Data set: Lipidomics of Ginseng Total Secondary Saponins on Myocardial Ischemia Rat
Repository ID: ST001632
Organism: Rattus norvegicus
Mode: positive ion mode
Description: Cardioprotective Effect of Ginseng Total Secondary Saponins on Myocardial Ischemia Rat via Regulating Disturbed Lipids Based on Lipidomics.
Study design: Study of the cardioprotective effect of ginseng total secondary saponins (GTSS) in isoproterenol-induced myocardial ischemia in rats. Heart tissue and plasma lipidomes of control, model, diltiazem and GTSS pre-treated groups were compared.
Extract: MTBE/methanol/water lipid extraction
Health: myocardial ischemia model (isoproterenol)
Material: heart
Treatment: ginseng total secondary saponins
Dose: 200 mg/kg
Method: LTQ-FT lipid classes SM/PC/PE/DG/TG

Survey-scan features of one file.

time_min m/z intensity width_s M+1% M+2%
3.31 701.493 3.5e4 5 34 -
3.31 679.511 3.3e4 5 33 -
3.40 814.577 3.4e4 7 45 9
3.42 792.595 1.3e4 6 46 -
3.49 927.661 1.6e4 5 46 -
3.91 415.169 1.1e4 5 - -
4.76 435.167 1.9e4 4 - -
5.56 590.237 1.6e4 10 30 -
6.39 594.160 3.6e4 5 27 -
6.73 620.295 1.4e4 24 - -
6.80 625.251 1.2e4 24 33 -
6.83 603.269 2.9e4 23 34 -
6.90 542.324 3.7e4 6 27 -
6.95 468.308 1.3e4 7 - -
6.98 500.277 1.2e5 7 29 -
6.98 522.259 2.0e4 7 - -
6.98 518.324 1.3e4 8 - -
7.00 619.285 1.2e4 7 - -
7.02 662.329 1.8e4 5 - -
7.03 614.329 3.9e4 7 36 -
7.03 524.277 1.3e4 5 - -
7.03 597.303 1.2e4 8 - -
7.05 621.303 4.5e4 8 28 -
7.06 638.329 1.5e5 7 34 4
7.06 643.285 4.2e4 9 32 -
7.06 665.267 1.5e4 5 - -
7.08 494.324 4.3e4 9 - -
7.10 416.337 1.2e4 10 - -
7.13 570.283 5.7e4 6 30 -
7.13 814.577 2.6e4 44 - -
7.13 522.282 1.8e4 6 - -
7.13 679.511 1.7e4 34 47 -
7.13 592.264 1.3e4 4 - -
7.13 792.595 1.1e4 28 - -
7.14 701.493 1.8e4 18 46 -
7.18 546.282 4.5e4 6 28 -
7.18 568.264 1.3e4 5 - -
7.21 815.580 1.2e4 46 - -
7.28 495.327 1.2e4 9 - -
7.31 574.314 1.5e4 5 - -
7.32 526.314 3.6e4 5 - -
7.32 478.322 2.8e4 6 - -
7.32 509.287 1.8e4 8 - -
7.32 531.269 1.3e4 5 - -
7.32 690.249 1.1e4 8 - -
7.37 520.325 2.5e4 6 - -
7.40 568.339 1.8e6 5 31 5
7.40 542.322 1.7e5 6 31 13
7.40 590.321 1.4e5 5 25 -
7.43 520.340 2.4e6 5 25 3
7.43 1039.672 9.9e4 4 - -
7.43 566.322 8.6e4 7 - -
7.45 1063.673 1.5e5 5 66 -
7.45 546.346 9.9e4 5 - -
7.49 1087.673 1.4e5 9 58 -
7.49 526.278 5.1e4 4 - -
7.51 544.339 3.7e6 8 27 3
7.51 1051.578 3.4e5 5 66 -
7.51 1069.626 2.6e5 6 69 21
7.52 526.293 2.1e6 7 26 -
7.52 1045.625 2.0e5 14 - -
7.52 478.293 1.8e5 6 - -
7.54 544.378 3.3e4 9 - -
7.55 1027.579 5.0e5 5 52 14
7.57 979.578 1.3e5 6 52 -
7.57 1046.629 7.3e4 15 42 -
7.57 502.272 2.6e4 9 - -
7.57 502.313 1.7e4 14 - -
7.58 1003.578 1.1e6 6 50 17
7.60 502.293 2.3e6 6 26 3
7.61 1021.625 1.1e5 5 - -
7.63 521.343 2.1e5 4 - -
7.63 520.327 3.6e4 5 - -
7.63 502.259 1.3e4 7 - -
7.64 503.284 1.7e4 7 - -
7.67 1052.580 3.0e4 5 - -
7.67 526.279 1.6e4 5 - -
7.72 570.355 3.2e5 5 35 -
7.72 478.293 1.1e5 5 28 -
7.72 979.578 9.2e4 5 - -
7.72 504.300 4.5e4 6 - -
7.72 1025.560 2.9e4 5 - -
7.73 524.275 1.0e5 7 - -
7.73 502.281 6.1e4 5 - -
7.76 1029.594 1.4e5 5 62 -
7.76 997.625 3.4e4 7 51 -
7.76 1053.595 2.2e4 5 - -
7.78 528.308 9.4e5 7 28 3
7.78 1055.610 7.4e4 5 62 -
7.78 524.298 2.1e4 5 - -
7.79 496.328 4.0e4 4 - -
7.81 550.290 7.2e4 8 - -
7.81 1023.641 6.2e4 5 54 -
7.82 496.340 1.0e6 7 26 -
7.82 518.322 8.9e4 6 - -
7.86 546.355 2.5e5 5 34 -
7.86 490.293 4.0e4 4 - -
7.86 568.338 2.4e4 5 - -
7.90 455.296 1.6e4 6 - -
7.90 476.274 1.2e4 5 - -
7.92 815.580 1.2e4 9 - -
7.93 504.308 1.2e5 6 24 -
7.95 528.330 3.2e4 6 - -
7.95 511.303 2.5e4 6 - -
7.99 570.355 1.3e5 6 32 -
7.99 496.359 1.6e4 5 - -
8.01 518.322 3.0e5 6 22 -
8.01 1013.654 3.9e4 5 - -
8.02 496.339 2.8e6 6 25 2
8.02 991.672 1.8e5 5 54 -
8.04 1017.688 5.1e4 5 49 -
8.04 518.309 1.1e4 10 - -
8.05 1023.641 5.8e4 6 57 -
8.12 522.355 1.7e6 6 26 3
8.12 528.308 4.5e5 7 31 -
8.12 454.293 4.0e5 4 22 -
8.12 544.337 1.4e5 7 22 -
8.12 975.641 6.8e4 5 50 -
8.12 981.593 5.4e4 5 - -
8.12 907.578 4.0e4 5 - -
8.12 1049.657 3.5e4 5 - -
8.12 1043.704 2.5e4 4 - -
8.12 596.371 1.9e4 5 - -
8.13 476.275 4.4e4 5 - -
8.13 548.352 2.2e4 6 - -
8.19 502.290 3.5e4 7 - -
8.24 480.308 2.9e5 7 27 -
8.24 526.293 1.8e4 10 - -
8.24 959.610 1.6e4 6 - -
8.27 572.371 2.1e5 6 30 -
8.27 594.353 3.5e4 4 - -
8.32 792.594 2.2e4 9 - -
8.32 426.358 2.1e4 11 - -
8.32 524.362 2.0e4 7 - -
8.38 530.324 1.3e6 6 30 3
8.38 552.306 1.4e5 6 33 -
8.38 1059.641 1.3e5 5 67 22
8.38 482.360 7.4e4 5 - -
8.38 1009.626 6.3e4 5 66 -
8.38 548.371 5.6e4 5 - -
8.39 480.308 1.9e5 7 25 -
8.39 574.288 1.4e4 16 - -
8.44 502.290 1.5e4 7 - -
8.47 403.232 1.1e5 6 18 -
8.47 425.214 7.7e4 7 18 -
8.47 827.439 6.2e4 6 54 -
8.47 420.259 1.3e4 5 - -
8.48 506.324 2.0e4 7 - -
8.50 440.313 1.7e4 6 - -
8.58 510.355 5.8e4 8 25 -
8.58 548.371 1.8e4 7 - -
8.59 618.361 1.3e5 7 28 -
8.59 601.334 1.0e5 7 24 -
8.59 623.316 5.1e4 7 25 -
8.59 583.324 3.2e4 6 24 -
8.59 704.265 2.9e4 26 - -
8.61 645.298 1.1e4 6 - -
8.64 644.207 3.9e4 32 46 -
8.64 508.376 2.9e4 6 22 -
8.64 468.308 2.8e4 8 23 -
8.64 526.292 1.1e4 18 - -
8.69 712.195 2.7e4 21 44 -
8.69 548.296 2.0e4 6 - -
8.70 526.314 1.2e5 6 27 -
8.70 814.577 2.9e4 32 58 -
8.70 702.496 1.0e4 23 - -
8.77 712.244 1.9e4 14 46 -
8.80 556.340 3.3e4 7 35 -
8.82 705.268 1.1e4 27 - -
8.88 701.493 2.4e4 29 - -
8.93 513.318 1.1e4 6 - -
9.01 679.511 2.3e4 8 31 -
9.03 532.340 4.3e4 6 - -
9.03 428.374 2.4e4 5 - -
9.03 792.595 1.7e4 34 - -
9.04 614.340 1.8e4 7 - -
9.06 524.309 1.2e4 6 - -
9.07 524.387 2.5e4 7 - -
9.07 524.428 1.2e4 8 - -
9.09 1047.735 2.4e5 5 49 16
9.09 1069.718 5.8e4 6 56 -
9.10 524.371 3.4e6 9 28 3
9.10 546.353 3.4e5 9 25 -
9.13 1005.688 1.7e5 5 40 15
9.13 1027.669 2.5e4 4 - -
9.16 482.324 1.2e6 7 23 4
9.16 504.306 1.1e5 8 22 -
9.16 400.379 2.1e4 6 - -
9.18 963.641 2.4e5 6 54 14
9.18 985.622 3.2e4 6 58 -
9.18 558.355 3.2e4 6 - -
9.19 482.335 1.0e4 6 - -
9.22 526.288 2.2e4 8 - -
9.26 934.614 3.4e4 5 53 -
9.27 550.387 5.3e4 7 35 -
9.27 475.279 2.8e4 6 - -
9.27 497.262 1.1e4 6 - -
9.29 470.324 8.8e4 5 21 -
9.29 453.297 5.7e4 7 - -
9.35 508.340 2.9e4 9 - -
